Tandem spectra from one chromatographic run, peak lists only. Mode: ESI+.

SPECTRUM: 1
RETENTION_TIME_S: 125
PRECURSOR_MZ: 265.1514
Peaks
120.078/12
129.064/11
155.034/4
166.101/16
174.102/12
183.097/14
203.124/14
206.126/3
237.073/11
246.053/12
247.132/13
248.122/18
259.018/11
263.129/3
265.149/100
END

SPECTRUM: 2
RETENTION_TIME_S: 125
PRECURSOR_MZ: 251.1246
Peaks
99.045/19
181.090/12
182.109/12
191.037/24
193.127/3
215.068/21
217.088/15
233.067/22
233.221/16
246.108/14
251.121/100
END

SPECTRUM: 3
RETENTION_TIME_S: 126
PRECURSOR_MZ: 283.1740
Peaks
97.099/12
107.084/5
109.102/14
113.135/10
133.084/2
155.177/5
163.113/9
167.140/10
177.799/3
191.173/12
197.126/9
201.184/13
208.219/7
221.127/3
223.107/13
225.218/8
227.936/8
233.072/13
233.230/3
239.145/8
247.238/8
249.106/4
265.132/21
265.265/13
266.150/7
267.157/17
283.171/100
END

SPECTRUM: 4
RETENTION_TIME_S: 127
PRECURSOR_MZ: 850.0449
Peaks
199.026/5
203.050/3
216.955/4
228.904/5
229.921/3
232.917/3
237.955/4
250.909/3
256.970/4
319.935/7
327.212/3
337.158/4
339.953/3
342.932/3
411.936/6
471.957/4
472.955/3
482.999/3
501.299/5
502.170/3
543.958/7
544.934/3
672.199/3
675.979/13
808.001/100
809.008/22
810.022/3
850.049/39
END

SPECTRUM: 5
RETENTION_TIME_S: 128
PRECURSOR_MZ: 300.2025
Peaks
111.117/5
133.098/2
135.090/3
145.012/6
156.140/8
157.113/4
159.134/7
178.108/8
181.058/10
185.079/6
186.080/8
199.028/8
221.040/7
221.138/18
225.108/4
237.164/8
239.139/6
255.110/6
256.144/6
257.244/10
263.131/5
275.259/9
283.175/100
284.179/31
298.159/10
END

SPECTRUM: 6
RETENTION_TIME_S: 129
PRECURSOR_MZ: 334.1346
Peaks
128.992/23
132.104/20
137.060/14
165.054/15
167.070/30
168.077/17
173.120/16
174.120/21
185.127/15
188.069/100
189.040/23
196.059/16
200.061/7
201.125/15
229.080/24
240.006/21
253.104/27
265.074/14
269.133/16
276.994/18
277.090/23
293.020/26
303.119/17
311.181/18
316.124/29
318.193/14
330.134/16
332.214/17
END

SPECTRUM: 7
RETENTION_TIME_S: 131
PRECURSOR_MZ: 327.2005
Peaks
86.101/27
89.060/26
123.121/41
133.079/14
134.092/25
153.065/28
156.135/17
185.161/35
195.110/14
197.121/11
207.127/35
213.065/19
213.159/13
231.147/25
237.074/27
237.119/30
265.122/16
265.153/14
275.154/16
280.156/33
281.172/24
291.136/27
295.112/18
303.182/15
307.266/15
325.162/22
325.241/14
327.197/100
END

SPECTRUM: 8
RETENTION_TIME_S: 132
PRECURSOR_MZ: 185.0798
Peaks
125.060/7
139.115/11
140.989/9
146.963/13
153.048/11
167.108/23
170.061/7
185.078/100
END

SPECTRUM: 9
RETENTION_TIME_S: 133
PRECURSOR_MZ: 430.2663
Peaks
89.059/17
98.984/20
133.062/21
136.078/17
140.067/17
157.133/28
158.136/14
179.103/24
181.100/10
185.130/42
198.090/21
207.102/18
221.158/24
229.124/22
238.096/16
246.145/100
247.161/22
279.097/11
310.113/13
312.138/15
333.253/15
345.166/12
349.167/12
360.995/17
391.230/18
415.247/15
416.262/12
430.264/33
END

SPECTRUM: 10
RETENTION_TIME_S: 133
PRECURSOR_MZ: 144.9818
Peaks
103.953/8
121.965/100
122.011/12
144.979/94
END

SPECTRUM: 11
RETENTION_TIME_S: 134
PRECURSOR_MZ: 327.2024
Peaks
98.985/21
120.079/98
133.088/53
136.076/11
177.114/47
191.000/13
245.095/25
265.129/15
280.161/28
281.071/23
301.073/12
305.199/12
317.196/5
318.164/11
325.144/17
325.169/23
325.195/13
327.198/100
END

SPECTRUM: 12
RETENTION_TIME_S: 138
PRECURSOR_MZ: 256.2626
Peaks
89.061/3
137.054/4
139.110/3
142.133/5
143.108/2
153.064/3
153.123/3
165.094/3
167.075/4
167.098/2
167.146/2
181.151/3
183.107/4
197.078/3
201.095/4
215.201/4
219.209/11
221.123/4
221.228/4
232.049/4
237.146/4
237.222/17
239.201/3
256.262/100
END

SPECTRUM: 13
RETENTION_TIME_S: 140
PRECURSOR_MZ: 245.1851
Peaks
86.100/20
95.085/5
112.118/10
124.086/9
153.097/12
173.131/8
191.134/12
197.120/9
198.146/8
199.181/8
207.138/7
226.154/8
227.131/10
227.173/13
229.141/5
243.127/10
245.183/100
END

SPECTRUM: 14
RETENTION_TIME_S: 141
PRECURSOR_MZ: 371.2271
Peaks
86.096/24
116.068/17
129.054/36
132.101/17
133.085/22
212.992/18
221.139/10
222.116/15
225.110/11
235.112/20
249.135/23
256.156/16
267.118/17
274.105/13
277.216/12
283.176/14
290.046/11
309.161/23
314.209/21
316.089/13
327.202/33
328.134/12
335.159/16
339.206/12
340.056/13
356.170/17
369.177/30
371.228/100
END

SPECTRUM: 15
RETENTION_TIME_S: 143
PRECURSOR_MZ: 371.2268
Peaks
89.062/26
99.078/14
105.019/9
117.054/12
123.042/7
133.092/14
134.089/7
166.050/15
177.107/12
178.111/8
184.975/8
200.104/8
203.139/9
215.059/13
221.139/13
227.114/8
243.067/13
259.189/11
300.105/8
300.189/8
303.176/7
307.121/8
313.198/7
327.197/15
337.118/9
369.157/22
369.222/8
371.223/100
END

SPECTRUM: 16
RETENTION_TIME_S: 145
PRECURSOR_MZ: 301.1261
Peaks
87.044/16
106.048/12
114.056/15
149.054/17
159.092/12
170.062/14
175.124/13
193.082/12
203.105/12
205.124/7
211.198/5
225.079/14
228.105/9
234.104/17
239.040/11
241.143/13
243.159/11
246.114/7
267.216/10
269.112/11
285.130/34
286.128/13
299.147/12
301.122/100
END

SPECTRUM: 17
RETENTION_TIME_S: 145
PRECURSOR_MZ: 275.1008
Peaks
103.036/21
135.079/9
159.093/34
160.098/19
161.092/8
168.082/29
169.089/6
170.060/27
184.075/27
196.130/15
197.120/13
201.078/6
202.085/100
203.090/55
204.043/12
210.963/16
212.073/14
230.094/17
231.113/15
233.814/3
234.957/15
239.122/15
247.091/19
256.127/14
258.071/28
259.146/12
273.132/14
275.099/65
END

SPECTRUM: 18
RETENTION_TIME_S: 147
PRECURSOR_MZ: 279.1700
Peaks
86.098/39
87.097/14
120.082/46
133.049/8
149.098/11
166.085/14
176.074/9
176.199/13
179.980/8
187.106/18
227.097/7
233.136/15
235.184/8
235.993/14
245.160/9
256.121/9
262.068/15
263.128/7
264.094/3
279.173/100
END

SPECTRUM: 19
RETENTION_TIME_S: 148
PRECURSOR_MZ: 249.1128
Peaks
106.066/11
124.085/18
163.055/26
171.045/17
179.105/16
186.984/7
189.125/12
207.968/18
218.123/5
230.171/10
231.082/9
231.117/7
233.118/12
241.030/15
249.115/100
END

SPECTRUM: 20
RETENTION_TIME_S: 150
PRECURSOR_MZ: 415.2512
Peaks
120.082/15
133.085/81
176.090/25
177.108/27
192.146/14
195.064/14
209.093/27
209.148/6
221.137/24
230.098/15
241.158/18
262.154/12
262.861/23
267.218/6
271.078/18
304.147/16
307.152/12
325.120/14
349.123/21
356.083/15
367.099/7
370.232/11
403.119/12
413.189/14
413.272/12
415.251/100
END

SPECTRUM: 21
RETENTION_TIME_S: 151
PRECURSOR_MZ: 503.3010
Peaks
90.068/33
120.079/24
133.085/100
149.097/26
163.081/24
177.112/81
195.042/19
260.202/34
261.106/23
270.103/24
271.095/37
278.043/20
302.138/21
315.096/34
327.211/21
347.064/20
353.216/21
358.114/24
402.917/24
415.255/40
437.251/24
438.227/21
457.310/21
459.273/26
460.288/25
465.234/19
501.117/38
501.241/22
END

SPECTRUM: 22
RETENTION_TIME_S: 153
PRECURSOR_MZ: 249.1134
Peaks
98.031/18
107.047/13
115.036/21
125.099/13
172.050/21
172.102/14
177.010/18
182.994/28
183.150/18
187.074/18
188.103/14
200.996/13
213.105/17
219.013/24
220.020/23
229.228/28
230.149/12
231.121/31
232.109/14
233.065/15
249.115/100
END

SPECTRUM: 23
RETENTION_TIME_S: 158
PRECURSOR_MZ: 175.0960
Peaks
93.073/14
106.990/16
111.082/16
116.977/15
130.012/18
157.083/29
158.001/24
169.948/14
175.094/100
END

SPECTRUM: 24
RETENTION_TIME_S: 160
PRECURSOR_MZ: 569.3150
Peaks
86.097/4
127.037/3
167.076/4
171.079/3
181.047/15
199.054/3
210.080/4
213.075/5
219.100/5
243.075/4
252.101/3
277.981/3
283.140/3
309.082/3
327.186/4
331.107/4
359.121/3
387.134/3
393.303/4
424.231/3
425.217/3
441.996/4
448.184/4
463.251/7
502.215/4
543.188/3
567.323/4
569.317/100
END

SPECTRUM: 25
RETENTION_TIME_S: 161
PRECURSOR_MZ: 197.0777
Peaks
94.035/17
120.084/20
151.031/11
158.000/5
173.981/25
176.012/10
179.107/4
197.076/100
END

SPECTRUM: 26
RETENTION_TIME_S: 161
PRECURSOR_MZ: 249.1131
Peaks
86.098/5
115.070/6
145.064/6
159.077/4
173.062/9
183.075/11
186.068/7
187.080/7
189.043/6
194.093/7
196.093/6
199.075/5
206.052/5
207.065/8
209.086/6
213.143/5
218.092/3
221.118/7
227.106/7
231.107/7
232.169/5
233.024/5
233.066/3
235.071/4
249.111/100
END

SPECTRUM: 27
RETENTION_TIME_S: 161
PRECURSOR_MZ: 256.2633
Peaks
95.085/4
96.089/6
97.097/4
115.072/5
119.088/5
130.054/5
139.108/4
155.106/3
167.143/6
172.139/5
185.155/12
197.119/8
215.183/3
216.204/5
219.210/11
227.101/9
233.074/7
233.209/2
236.067/2
237.223/9
241.135/5
251.051/14
256.264/100
END

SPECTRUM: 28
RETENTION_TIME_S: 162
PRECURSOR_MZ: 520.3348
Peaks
89.057/13
90.062/9
95.051/10
133.087/9
136.093/8
147.073/10
161.026/8
181.083/9
207.098/11
219.101/11
233.083/10
241.113/13
262.130/10
279.165/16
292.142/8
309.188/15
315.140/10
339.229/10
342.923/8
399.136/11
453.961/10
459.294/17
463.218/12
503.302/100
504.306/9
518.229/11
518.301/17
520.338/74
END

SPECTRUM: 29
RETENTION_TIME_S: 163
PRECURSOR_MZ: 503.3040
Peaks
89.060/30
131.052/22
133.085/100
177.110/32
188.070/19
217.126/18
221.140/28
243.072/22
256.100/24
261.143/19
267.163/18
268.167/21
275.064/20
279.089/23
299.146/22
321.133/19
327.197/25
332.179/18
348.197/23
349.065/17
353.214/23
396.981/19
412.309/17
415.254/21
459.290/21
483.187/21
501.278/17
503.299/98
END

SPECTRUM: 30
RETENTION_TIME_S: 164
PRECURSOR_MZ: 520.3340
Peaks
89.058/32
113.061/11
122.071/11
123.048/14
133.090/18
167.069/11
173.104/12
177.110/29
182.048/11
189.089/12
191.110/12
201.134/12
221.133/21
249.112/25
250.109/14
265.164/13
289.140/10
309.193/11
321.907/10
326.169/11
358.110/12
373.079/10
398.093/12
503.307/74
504.305/18
517.224/31
518.219/10
520.337/100
END

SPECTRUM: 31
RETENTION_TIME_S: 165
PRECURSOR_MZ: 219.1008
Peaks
110.069/14
143.121/12
157.067/8
159.078/10
170.063/7
171.049/6
174.067/12
188.092/10
189.093/14
201.089/8
202.086/9
202.106/10
202.157/4
217.099/15
219.103/100
END

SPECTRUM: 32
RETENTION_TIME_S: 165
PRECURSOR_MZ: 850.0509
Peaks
154.997/5
181.047/7
212.910/5
227.920/5
304.932/5
308.969/6
313.136/5
319.937/6
320.917/5
359.946/6
365.184/4
367.171/5
368.991/5
378.150/5
449.960/5
452.974/5
543.972/10
549.149/4
551.173/4
552.017/5
563.960/4
564.959/7
583.971/13
675.969/12
701.299/5
808.000/100
808.998/20
850.055/44
END

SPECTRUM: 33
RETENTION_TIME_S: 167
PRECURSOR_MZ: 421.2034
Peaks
98.060/10
122.035/9
180.109/8
192.039/11
215.130/9
217.094/18
219.073/8
249.041/8
250.116/9
265.110/5
273.042/9
279.153/11
285.174/10
313.143/16
313.195/8
327.087/8
329.190/3
332.206/9
373.124/4
378.153/10
387.170/7
387.215/7
393.203/11
403.170/10
405.203/8
406.134/4
419.234/8
421.205/100
END

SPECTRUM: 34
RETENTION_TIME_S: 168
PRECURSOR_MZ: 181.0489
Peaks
122.057/14
136.085/12
140.963/6
147.119/14
171.892/5
172.067/21
176.984/10
181.047/100
END

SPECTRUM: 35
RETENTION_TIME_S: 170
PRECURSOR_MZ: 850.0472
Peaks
193.998/6
229.953/4
237.038/7
244.918/5
257.961/4
267.116/4
270.916/4
279.083/5
299.935/5
317.938/5
354.060/4
359.947/5
394.896/4
411.925/5
414.131/4
451.942/5
500.998/5
543.963/11
564.964/4
601.116/4
635.948/4
669.996/4
675.977/13
693.993/5
808.000/100
809.001/14
810.010/8
850.047/52
END

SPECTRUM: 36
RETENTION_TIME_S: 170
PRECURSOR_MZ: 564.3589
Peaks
89.063/9
93.070/4
131.074/7
133.088/26
139.070/5
164.038/4
167.071/4
177.111/18
217.118/4
219.105/4
241.100/5
249.162/4
253.076/5
257.153/5
307.152/5
310.188/5
316.228/7
327.201/4
337.098/6
339.124/4
363.179/5
401.231/5
424.973/5
487.269/5
547.338/48
548.341/31
561.311/5
564.364/100
END

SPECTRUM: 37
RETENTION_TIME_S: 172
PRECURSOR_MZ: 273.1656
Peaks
89.055/7
114.089/9
122.030/7
133.090/29
134.090/7
172.071/11
177.113/7
178.120/6
228.116/6
230.137/7
240.225/7
248.231/6
249.034/2
249.998/4
253.147/4
257.210/5
270.127/6
273.165/100
END

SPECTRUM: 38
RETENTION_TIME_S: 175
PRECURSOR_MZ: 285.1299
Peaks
80.059/7
110.071/5
130.098/5
143.110/5
145.103/7
160.120/5
161.055/5
168.148/6
169.102/7
177.127/5
199.034/5
204.007/5
219.014/6
219.205/6
223.098/6
225.113/4
225.214/17
229.155/6
231.142/4
233.119/8
243.227/12
243.968/5
251.130/5
253.220/8
267.165/5
275.083/7
283.150/15
285.133/100
END

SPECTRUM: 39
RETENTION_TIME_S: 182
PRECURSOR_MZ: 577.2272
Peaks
194.996/12
203.125/13
207.119/12
224.983/25
233.154/12
236.112/20
247.084/15
253.077/14
261.071/14
269.129/13
291.118/14
292.127/14
295.154/16
321.146/23
326.172/17
333.131/13
337.110/29
338.106/14
349.082/14
351.170/14
361.185/14
397.103/14
428.128/13
497.249/17
559.387/17
562.335/15
575.205/33
577.224/100
END

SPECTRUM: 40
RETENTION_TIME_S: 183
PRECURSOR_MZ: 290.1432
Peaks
140.038/32
167.065/20
168.138/41
210.068/23
226.131/29
229.053/23
233.066/20
245.086/22
249.179/18
256.171/27
271.090/11
271.199/29
272.136/27
273.188/24
288.175/19
290.142/100
END

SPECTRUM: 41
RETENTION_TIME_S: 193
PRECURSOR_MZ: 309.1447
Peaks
99.086/4
101.105/4
111.117/3
116.072/3
117.015/3
117.085/3
121.039/4
121.079/3
136.120/3
149.137/3
179.127/3
187.103/3
191.040/4
191.063/3
203.100/3
220.112/3
237.160/3
250.918/3
253.091/4
274.123/3
275.207/8
287.115/3
291.132/54
292.142/5
293.175/3
307.112/3
307.156/9
309.140/100
END

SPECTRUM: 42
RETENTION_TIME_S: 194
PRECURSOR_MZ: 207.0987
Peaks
107.084/69
143.999/100
171.106/69
END

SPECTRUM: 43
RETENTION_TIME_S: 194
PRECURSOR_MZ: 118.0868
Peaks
100.074/11
118.086/100
END

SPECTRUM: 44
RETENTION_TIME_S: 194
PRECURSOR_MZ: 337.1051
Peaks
104.054/4
131.073/3
160.992/4
164.083/5
165.088/5
167.102/3
173.082/5
194.119/4
197.148/5
206.199/6
217.092/4
222.074/4
248.004/2
272.104/1
274.985/4
275.090/4
276.120/5
291.206/5
308.895/3
312.192/3
315.008/8
315.083/3
317.145/3
335.179/12
335.228/5
337.104/100
END

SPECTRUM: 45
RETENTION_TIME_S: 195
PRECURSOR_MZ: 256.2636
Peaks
97.061/4
121.081/1
121.099/10
125.095/5
137.131/3
153.125/5
155.105/3
167.138/4
185.146/3
216.129/5
219.206/3
228.225/4
237.222/11
238.227/5
238.251/3
239.138/5
246.063/3
256.260/100
END

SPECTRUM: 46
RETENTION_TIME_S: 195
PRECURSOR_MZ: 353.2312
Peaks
93.069/3
125.099/4
165.126/2
181.089/4
183.099/4
193.124/3
196.126/5
199.977/3
208.046/3
224.119/5
247.080/4
255.108/3
261.096/4
268.152/4
277.137/3
285.159/3
287.063/2
303.182/4
315.175/4
328.164/3
333.126/4
335.170/6
335.214/11
336.226/6
337.233/3
351.181/12
351.208/9
353.227/100
END

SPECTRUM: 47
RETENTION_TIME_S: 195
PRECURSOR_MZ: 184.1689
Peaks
113.966/8
127.105/5
141.959/6
154.065/7
156.139/27
159.964/5
160.965/10
181.123/6
184.166/100
END

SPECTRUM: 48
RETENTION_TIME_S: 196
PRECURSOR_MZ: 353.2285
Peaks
105.030/6
120.080/6
133.099/6
154.062/9
156.079/10
157.135/9
164.098/8
181.046/13
185.075/7
199.076/10
237.085/8
237.113/10
240.057/10
248.118/6
270.929/5
280.980/9
295.051/8
303.176/5
327.197/8
335.232/5
336.232/9
351.182/15
351.215/26
353.229/100
END

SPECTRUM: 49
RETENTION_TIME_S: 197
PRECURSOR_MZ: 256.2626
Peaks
125.094/16
139.108/8
139.121/5
157.118/5
177.167/6
212.000/5
217.876/4
219.213/5
228.235/4
236.871/2
237.225/7
238.219/5
238.262/1
239.146/10
251.847/4
256.262/100
END

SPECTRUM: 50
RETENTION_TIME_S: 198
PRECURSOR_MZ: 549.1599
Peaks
181.056/14
189.132/11
191.069/9
197.014/8
216.163/10
219.133/11
226.080/8
229.916/8
233.077/30
238.955/10
245.939/8
247.930/10
267.045/8
271.162/9
284.129/15
290.927/8
294.019/8
297.069/8
308.141/8
337.104/100
337.170/13
337.200/11
338.107/28
338.190/11
365.165/12
367.191/8
531.135/9
549.164/76
END

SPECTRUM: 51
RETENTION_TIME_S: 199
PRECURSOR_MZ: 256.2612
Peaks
93.068/4
101.056/3
115.075/6
135.115/2
154.126/3
157.121/2
161.063/2
164.150/2
185.154/1
197.106/2
199.172/5
213.092/4
213.110/4
216.202/2
219.206/2
220.207/2
225.155/3
228.238/3
233.992/3
237.214/5
238.111/2
239.086/3
241.143/2
254.314/3
256.263/100
END

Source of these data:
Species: Homo sapiens
Acquired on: maXis
Preparation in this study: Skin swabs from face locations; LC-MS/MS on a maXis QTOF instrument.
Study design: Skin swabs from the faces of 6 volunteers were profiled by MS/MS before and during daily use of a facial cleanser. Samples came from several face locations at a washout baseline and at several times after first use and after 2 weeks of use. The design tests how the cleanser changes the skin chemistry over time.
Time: day 14, 84 hours after use
Treatment: Colgate facial cleanser
Material: facial skin swab
Dataset: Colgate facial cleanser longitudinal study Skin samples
